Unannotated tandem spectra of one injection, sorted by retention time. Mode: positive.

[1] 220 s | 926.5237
**FAINT** 651.3665 609.3990 437.2404 134.0712
**INTENSE** 926.5240

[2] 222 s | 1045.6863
**FAINT** 196.1149
**MODERATE** 1013.6585 817.5347 327.2006 213.1063 144.0418 142.0623
**INTENSE** 1045.6851 326.1978 294.1700

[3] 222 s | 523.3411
**MODERATE** 493.3315 304.1903 194.1067 144.0418 142.0622 137.0350 114.0642
**INTENSE** 492.3286 193.1036 116.0435

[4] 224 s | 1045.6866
**FAINT** 1014.6633
**MODERATE** 1013.6601 817.5361 327.2008 213.1064 144.0420 142.0625
**INTENSE** 1045.6853 326.1979 294.1697

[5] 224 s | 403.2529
**FAINT** 257.2105 121.0566
**MODERATE** 303.1244 251.0923 248.1506 191.1239
**INTENSE** 120.0543 105.0410 105.0047 100.0828

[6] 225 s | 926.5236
**FAINT** 651.3685 609.4003
**INTENSE** 926.5238

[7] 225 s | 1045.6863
**MODERATE** 1014.6641 1013.6600 817.5365 327.2012 213.1064 144.0420 142.0623
**INTENSE** 1045.6860 326.1980 294.1699

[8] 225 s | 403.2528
**FAINT** 303.1273 251.0925 192.1269
**MODERATE** 248.1491 191.1249 121.0575 100.0825
**INTENSE** 120.0543 105.0416 105.0053

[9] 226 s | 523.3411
**MODERATE** 493.3315 304.1906 194.1063 144.0418 137.0353 114.0640
**INTENSE** 492.3291 193.1037 142.0622 116.0436

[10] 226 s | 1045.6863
**FAINT** 1014.6638
**MODERATE** 1013.6593 817.5356 327.2009 213.1064 144.0420 142.0626
**INTENSE** 1045.6854 326.1979 294.1698

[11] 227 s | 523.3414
**MODERATE** 493.3321 304.1909 194.1067 144.0417 142.0626 137.0350 114.0639
**INTENSE** 492.3301 193.1036 116.0434

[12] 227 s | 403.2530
**MODERATE** 273.2095 257.2117 248.1496 217.1406 163.1263 105.0408 105.0053 100.0829
**INTENSE** 191.1251 120.0542

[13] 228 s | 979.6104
**FAINT** 547.3828 437.3072 324.2189 225.1517
**MODERATE** 338.2427
**INTENSE** 337.2397 224.1484

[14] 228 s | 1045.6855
**FAINT** 211.1269
**MODERATE** 1013.6584 817.5347 327.2010 213.1065 144.0420 142.0625
**INTENSE** 1045.6853 326.1982 294.1700

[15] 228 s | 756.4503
**FAINT** 212.1299 142.0622
**MODERATE** 628.4062 438.3099 325.2219 196.1151 126.0293
**INTENSE** 437.3071 324.2182 211.1269

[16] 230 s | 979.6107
**FAINT** 547.3831 437.3077 324.2183 225.1514
**MODERATE** 338.2424
**INTENSE** 337.2393 224.1484

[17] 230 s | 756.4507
**FAINT** 274.1316 142.0622
**MODERATE** 628.4058 438.3116 325.2217 196.1143 126.0294
**INTENSE** 437.3076 324.2185 211.1269

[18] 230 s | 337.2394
**FAINT** 335.2344 225.1510 222.1318 182.0425 111.0896 109.0732
**MODERATE** 196.1507 121.0754
**INTENSE** 224.1481 139.0878

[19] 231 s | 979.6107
**FAINT** 547.3837 437.3076 324.2185 225.1521
**MODERATE** 338.2427
**INTENSE** 337.2393 224.1485

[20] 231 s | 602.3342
**FAINT** 568.3550 532.3848 445.3071 306.1566 278.1602 236.1101
**MODERATE** 566.3562 444.3037
**INTENSE** 531.3831 530.3793

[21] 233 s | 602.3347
**FAINT** 567.3598 532.3857 445.3074 306.1568 278.1605 236.1102
**MODERATE** 566.3563 531.3826 444.3039
**INTENSE** 530.3793

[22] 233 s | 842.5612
**FAINT** 561.3997 349.2398
**MODERATE** 688.5016 575.4155 462.3285 448.3127 336.2268 223.1359
**INTENSE** 335.2234 222.1324

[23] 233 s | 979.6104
**FAINT** 602.3325 566.3576 547.3854 530.3802 437.3074 324.2187 225.1514
**MODERATE** 338.2428
**INTENSE** 337.2397 224.1483

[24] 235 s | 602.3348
**FAINT** 567.3616 532.3860 445.3080 306.1572 278.1606 236.1107
**MODERATE** 566.3569 444.3043
**INTENSE** 531.3829 530.3798

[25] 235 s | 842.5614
**FAINT** 689.5052
**MODERATE** 688.5017 575.4152 462.3280 448.3118 349.2399 336.2270 223.1360
**INTENSE** 335.2235 222.1325

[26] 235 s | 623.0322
**MODERATE** 558.0150 541.0062 475.9909 455.9833 415.9656 413.9710 393.9644
**INTENSE** 623.0315 540.0040 477.9860

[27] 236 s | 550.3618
**FAINT** 516.3899
**MODERATE** 429.3115
**INTENSE** 515.3878 514.3842 428.3083

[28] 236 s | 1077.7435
**FAINT** 553.3625 516.3900
**MODERATE** 552.3601 551.3649 515.3879
**INTENSE** 550.3618 514.3846

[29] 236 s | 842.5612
**FAINT** 350.2439 336.2274
**MODERATE** 688.5013 575.4150 462.3285 448.3122 223.1361
**INTENSE** 349.2400 335.2240 222.1324

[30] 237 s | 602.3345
**FAINT** 532.3859 445.3078 278.1608 236.1101
**MODERATE** 566.3571
**INTENSE** 531.3831 530.3798 444.3039

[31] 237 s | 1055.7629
**FAINT** 442.3039
**MODERATE** 530.3778 529.3826 510.3683 323.2040 170.1331
**INTENSE** 528.3792 494.3558 493.3609 492.3575

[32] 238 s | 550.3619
**FAINT** 516.3904
**MODERATE** 429.3120
**INTENSE** 515.3878 514.3843 428.3087

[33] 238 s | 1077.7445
**FAINT** 553.3630 516.3912
**MODERATE** 552.3604 551.3654
**INTENSE** 550.3619 515.3881 514.3849

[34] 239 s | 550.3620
**FAINT** 516.3903
**MODERATE** 429.3121
**INTENSE** 515.3877 514.3843 428.3086

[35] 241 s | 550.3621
**FAINT** 516.3907
**MODERATE** 429.3122
**INTENSE** 515.3879 514.3844 428.3086

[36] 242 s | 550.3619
**FAINT** 516.3899
**MODERATE** 429.3117
**INTENSE** 515.3875 514.3844 428.3085

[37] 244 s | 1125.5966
**MODERATE** 1011.6433 374.0829 372.0840 327.2011 295.1728 213.1064 181.0774 142.0624
**INTENSE** 326.1980 294.1698

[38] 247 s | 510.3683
**MODERATE** 494.3551 493.3599 424.2937 340.2316 305.2563
**INTENSE** 492.3563 330.2702 304.2526 153.1046 135.0558

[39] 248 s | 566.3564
**FAINT** 566.3575 564.4227 532.3892 529.3676 445.3072 442.2881
**MODERATE** 528.3645
**INTENSE** 531.3829 530.3794 444.3042

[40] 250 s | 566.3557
**FAINT** 566.3557 564.4216 529.3685 442.2870
**MODERATE** 532.3898 528.3631 445.3067
**INTENSE** 531.3828 530.3790 444.3033

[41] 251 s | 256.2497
**FAINT** 186.1656 155.0845 144.1145 116.0789 109.0729 88.0444 83.0541 83.0171
**MODERATE** 102.0626
**INTENSE** 256.2494

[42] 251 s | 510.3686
**MODERATE** 494.3483 340.2309
**INTENSE** 492.3561 330.2693 325.1820 304.2527 297.1863 153.1050 135.0551 105.0413

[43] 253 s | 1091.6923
**FAINT** 1089.6138 270.1754 142.0621
**MODERATE** 823.5099 327.2008 294.1698 213.1061 156.0795
**INTENSE** 326.1977 269.1730

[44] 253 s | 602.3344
**FAINT** 532.3854 307.1622 220.0775 210.1294
**MODERATE** 566.3560 444.3036 306.1569 278.1606
**INTENSE** 531.3829 530.3799

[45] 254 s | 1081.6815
**FAINT** 1067.6307 847.4817 326.1966 294.1693
**INTENSE** 1081.6794 1079.6665

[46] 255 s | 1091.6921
**FAINT** 270.1758
**MODERATE** 1089.6156 1088.6162 823.5098 327.2011 294.1697 213.1059 156.0794
**INTENSE** 326.1975 269.1731

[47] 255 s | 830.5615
**FAINT** 564.4185 451.3312 196.1148
**MODERATE** 676.5013 563.4153 450.3282 338.2425 225.1515
**INTENSE** 337.2394 224.1483

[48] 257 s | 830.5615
**FAINT** 564.4184 451.3312 196.1147
**MODERATE** 676.5015 563.4151 450.3281 338.2426 225.1517
**INTENSE** 337.2394 224.1482

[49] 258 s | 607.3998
**FAINT** 454.3419 341.2529 227.1598 143.0654
**MODERATE** 196.1147
**INTENSE** 453.3385 340.2503 255.1566 142.0624 114.0640

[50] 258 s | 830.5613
**FAINT** 564.4187 451.3315 196.1147
**MODERATE** 676.5020 563.4154 450.3282 338.2425 225.1515
**INTENSE** 337.2395 224.1483

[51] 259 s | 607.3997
**FAINT** 454.3425 256.1596 143.0656
**MODERATE** 227.1592 196.1146
**INTENSE** 453.3386 340.2505 255.1562 142.0623 114.0642

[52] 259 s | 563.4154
**FAINT** 530.3778 338.2437 196.1514
**MODERATE** 529.3671 442.2883 225.1517 196.1150
**INTENSE** 528.3641 337.2394 224.1483

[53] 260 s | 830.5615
**FAINT** 564.4180 451.3315 196.1146
**MODERATE** 676.5014 563.4153 450.3280 338.2427 225.1517
**INTENSE** 337.2395 224.1484

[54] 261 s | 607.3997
**FAINT** 256.1599 143.0653
**MODERATE** 454.3435 227.1590 196.1145
**INTENSE** 453.3383 340.2506 255.1566 142.0623 114.0639

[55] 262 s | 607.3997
**FAINT** 454.3428 341.2531 256.1601 227.1591
**MODERATE** 196.1148
**INTENSE** 453.3389 340.2503 255.1563 142.0623 114.0640

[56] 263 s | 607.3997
**MODERATE** 287.2253 170.1330 153.1041
**INTENSE** 492.3568 456.3795 323.2036 255.1563 191.1605 142.0625 114.0642

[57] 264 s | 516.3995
**FAINT** 432.3304
**MODERATE** 431.3271
**INTENSE** 516.3999 430.3238

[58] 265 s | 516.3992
**FAINT** 514.3833 428.3073 259.2275
**MODERATE** 431.3278
**INTENSE** 516.3997 430.3243

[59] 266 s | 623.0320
**MODERATE** 558.0156 541.0057 475.9897 455.9830 415.9676 413.9713 393.9645
**INTENSE** 623.0316 540.0042 477.9855

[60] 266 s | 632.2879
**FAINT** 596.3102 594.3116 516.3907 429.3121
**MODERATE** 428.3083
**INTENSE** 515.3872 514.3842

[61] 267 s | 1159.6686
**MODERATE** 633.2908 596.3118 594.3124 552.3582 551.3651
**INTENSE** 632.2887 630.2899 550.3625 515.3884 514.3847

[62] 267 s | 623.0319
**MODERATE** 558.0150 541.0074 475.9903 455.9828 415.9665 413.9722 393.9643
**INTENSE** 623.0316 540.0040 477.9859

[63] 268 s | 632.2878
**FAINT** 596.3109 594.3118 516.3911 429.3123
**INTENSE** 515.3877 514.3843 428.3085

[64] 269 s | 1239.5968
**MODERATE** 634.2880 631.2932 550.3627 515.3876
**INTENSE** 633.2912 632.2885 630.2900 596.3113 594.3128 514.3845

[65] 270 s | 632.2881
**FAINT** 596.3097 594.3116 516.3901 429.3116
**INTENSE** 515.3875 514.3840 428.3086

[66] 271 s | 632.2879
**FAINT** 596.3107 594.3121 516.3904 429.3122
**INTENSE** 515.3876 514.3842 428.3083

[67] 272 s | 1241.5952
**MODERATE** 634.2859 631.2936 550.3619 515.3873
**INTENSE** 633.2910 632.2875 630.2892 596.3105 594.3118 514.3839

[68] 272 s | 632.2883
**FAINT** 596.3104 594.3116 516.3903
**MODERATE** 429.3119
**INTENSE** 515.3878 514.3848 428.3084

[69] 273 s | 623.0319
**MODERATE** 541.0070 475.9890 455.9838 415.9668 413.9703 393.9630
**INTENSE** 623.0321 558.0156 540.0043 477.9863

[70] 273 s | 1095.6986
**FAINT** 1093.6825 1081.6492 550.3617 532.3952 294.1705 213.1063 156.0792
**MODERATE** 514.3838 326.1978
**INTENSE** 1095.6989

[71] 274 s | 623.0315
**FAINT** 541.0065 415.9665
**MODERATE** 558.0150 477.9851 475.9894 455.9827 413.9709 393.9637
**INTENSE** 623.0312 540.0035

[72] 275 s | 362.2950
**FAINT** 360.3534 332.2816 250.0716 245.0828 231.1014 204.0638 117.0438 91.0234
**MODERATE** 232.0593
**INTENSE** 362.2952

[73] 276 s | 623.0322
**FAINT** 541.0065
**MODERATE** 558.0158 475.9902 455.9824 415.9656 413.9720 393.9645
**INTENSE** 623.0318 540.0040 477.9857

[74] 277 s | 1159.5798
**FAINT** 1115.5883 1113.5900 871.4742 514.3832
**MODERATE** 870.4697
**INTENSE** 1159.5796 1157.5789

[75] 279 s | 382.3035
**FAINT** 301.2249 185.1128 160.0982 143.0618 133.0762 117.0429
**MODERATE** 173.1118 159.0948
**INTENSE** 382.3035 300.2211

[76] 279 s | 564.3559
**MODERATE** 546.3470 532.3937
**INTENSE** 530.3795 528.3646 510.3685 492.3571 223.1894 205.1774 170.1331 153.1047

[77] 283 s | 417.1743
**MODERATE** 417.1780 336.2500 293.1984 255.1552 178.0663 105.0416
**INTENSE** 335.2466 226.1643 142.0629 114.0640

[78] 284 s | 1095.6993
**FAINT** 1082.6522 1081.6477 568.3628 567.3597 532.3960 530.3786 326.1978 213.1057
**MODERATE** 566.3582
**INTENSE** 1095.6992

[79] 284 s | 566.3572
**FAINT** 566.3566 442.3244
**MODERATE** 533.3989 528.3986 446.3200 445.3066
**INTENSE** 532.3940 531.3817 530.3792 444.3038

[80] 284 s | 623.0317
**MODERATE** 475.9905 455.9831 415.9672 413.9713 393.9641 331.9450
**INTENSE** 623.0327 558.0154 540.0046 477.9857

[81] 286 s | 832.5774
**FAINT** 566.4346 453.3473 196.1150
**MODERATE** 678.5172 565.4310 452.3440 340.2579 227.1675
**INTENSE** 339.2557 226.1642

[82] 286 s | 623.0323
**FAINT** 541.0076
**MODERATE** 558.0147 475.9904 455.9828 415.9668 413.9709 393.9644
**INTENSE** 623.0321 540.0051 477.9859

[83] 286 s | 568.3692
**FAINT** 529.4019 528.3995
**MODERATE** 533.3975 446.3189 445.3072 292.1399
**INTENSE** 532.3949 531.3843 530.3798 444.3041

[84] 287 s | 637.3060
**FAINT** 583.2491 469.1148 147.0935
**MODERATE** 637.3051 526.1811 337.0144
**INTENSE** 582.2448 581.2416 525.1784 393.0800

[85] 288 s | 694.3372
**FAINT** 359.2478 306.1384 117.0432
**MODERATE** 637.3058 581.2408 390.1893 131.0238
**INTENSE** 694.3370 389.1872 328.1214

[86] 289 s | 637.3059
**FAINT** 583.2484 469.1141 147.0938
**MODERATE** 526.1820 337.0152
**INTENSE** 637.3058 582.2452 581.2421 525.1782 393.0800

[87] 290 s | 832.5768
**FAINT** 566.4324 453.3467 196.1148
**MODERATE** 678.5186 565.4304 452.3444 340.2586 227.1673
**INTENSE** 339.2555 226.1640

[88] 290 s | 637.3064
**FAINT** 634.3493 469.1143
**MODERATE** 637.3054 526.1823 469.2303
**INTENSE** 582.2453 581.2422 525.1780 393.0797 337.0144

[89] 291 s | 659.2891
**FAINT** 657.4146 657.3341 656.3971 543.3837 542.3823 496.3738 391.1565 117.0435
**MODERATE** 656.3325
**INTENSE** 659.2890

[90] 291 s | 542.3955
**MODERATE** 327.2354
**INTENSE** 492.3565 323.2032 295.2072 259.2285 170.1333 153.1047 135.0557 119.0591 105.0413

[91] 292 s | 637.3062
**MODERATE** 635.3527 634.3491 470.2336
**INTENSE** 637.3052 582.2451 581.2419 525.1777 469.2302 393.0797 337.0146

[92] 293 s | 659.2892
**FAINT** 657.4167 543.3823 496.3704 389.1854 381.1526
**MODERATE** 542.3809
**INTENSE** 659.2883 657.3358 656.3322

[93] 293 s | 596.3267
**FAINT** 596.3268 594.2787 593.2750 456.3192 420.3414
**MODERATE** 517.4031 431.3267
**INTENSE** 516.3996 430.3243

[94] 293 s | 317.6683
**MODERATE** 289.1694 235.0749 194.0444 166.0466 165.0385 164.0316 107.0576 79.0217
**INTENSE** 288.1665 182.0438

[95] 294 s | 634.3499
**MODERATE** 581.2413 525.1779 486.2574 471.2303 457.2306 288.1666 194.0446
**INTENSE** 634.3497 470.2332 469.2306

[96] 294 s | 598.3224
**FAINT** 598.3264 596.3271 518.4061 456.3199
**MODERATE** 431.3278
**INTENSE** 517.4037 516.4000 430.3243

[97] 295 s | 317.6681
**MODERATE** 289.1702 235.0743 194.0448 167.0376 166.0469 164.0315 93.0395 79.0219
**INTENSE** 288.1658 182.0435

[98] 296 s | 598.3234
**FAINT** 564.3430 458.3167 457.3232
**MODERATE** 456.3195 431.3276 420.3403 191.1605
**INTENSE** 517.4027 516.3999 430.3242

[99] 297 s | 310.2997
**MODERATE** 310.2998 229.2197
**INTENSE** 228.2163

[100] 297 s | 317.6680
**MODERATE** 289.1697 235.0738 194.0447 166.0468 164.0313 107.0560 105.0414 79.0218
**INTENSE** 288.1661 182.0440

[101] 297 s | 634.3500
**FAINT** 486.2559 457.2295 289.1712 182.0453
**MODERATE** 471.2315 470.2337 288.1676 194.0443
**INTENSE** 634.3504 469.2300

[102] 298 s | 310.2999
**MODERATE** 310.2998 229.2198
**INTENSE** 228.2164

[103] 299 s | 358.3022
**FAINT** 106.0447
**MODERATE** 358.3015 122.0698
**INTENSE** 105.0414

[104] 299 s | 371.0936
**MODERATE** 303.0080 286.9960 285.9986 281.0392 268.9675 167.0343 73.0134
**INTENSE** 299.0501 284.9977 266.9861

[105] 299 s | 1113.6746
**FAINT** 1082.6510 830.4792 213.1426 128.0811
**MODERATE** 1097.6691 1081.6516 156.0799
**INTENSE** 1113.6764 1096.6639 1095.6627

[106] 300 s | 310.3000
**MODERATE** 310.2997 229.2196
**INTENSE** 228.2162

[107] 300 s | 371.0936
**MODERATE** 303.0086 286.9958 285.9976 283.0190 281.0379 268.9661 73.0132
**INTENSE** 299.0497 284.9976 266.9859

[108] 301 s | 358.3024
**FAINT** 148.0528 106.0447
**MODERATE** 358.3024 122.0699
**INTENSE** 105.0412

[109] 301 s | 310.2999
**MODERATE** 310.2993 229.2196
**INTENSE** 228.2162

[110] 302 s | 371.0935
**FAINT** 267.9849
**MODERATE** 286.9941 285.9985 283.0186 281.0382 268.9656 73.0132
**INTENSE** 299.0506 284.9977 266.9854

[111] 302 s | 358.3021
**FAINT** 148.0521 106.0452
**MODERATE** 358.3023 122.0700
**INTENSE** 105.0412

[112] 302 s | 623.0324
**MODERATE** 558.0150 475.9896 455.9838 415.9670 413.9719 393.9638 310.3002
**INTENSE** 623.0319 540.0043 477.9857

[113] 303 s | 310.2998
**FAINT** 102.0622
**MODERATE** 310.2996 229.2195
**INTENSE** 228.2163

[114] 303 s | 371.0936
**MODERATE** 303.0083 286.9962 285.9984 283.0179 281.0387 73.0132
**INTENSE** 299.0498 284.9975 268.9666 266.9855

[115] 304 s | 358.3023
**FAINT** 148.0510 106.0445 103.0245 95.0557
**MODERATE** 358.3001 122.0698
**INTENSE** 105.0415

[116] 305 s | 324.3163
**FAINT** 254.2326 212.1843 198.1672 142.0993 71.0519
**MODERATE** 184.1498 170.1331 156.1153 88.0808
**INTENSE** 324.3166

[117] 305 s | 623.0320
**MODERATE** 558.0150 475.9897 455.9839 415.9664 413.9714 393.9644 331.9449
**INTENSE** 623.0320 540.0042 477.9864

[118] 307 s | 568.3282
**FAINT** 566.2465 565.2429 534.3492 533.3549 498.3792
**MODERATE** 532.3502 411.3006
**INTENSE** 497.3765 496.3730 410.2971

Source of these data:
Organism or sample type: Moorena bouillonii
Instrument: impact HD
Setting: Guam
Material: cyanobacterial biomass
Shrimp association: nonshrimp
Extract: dichloromethane-methanol (2:1)
Latitude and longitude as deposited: 13.44 N, 144.64 E
Project: Moorena bouillonii extracts
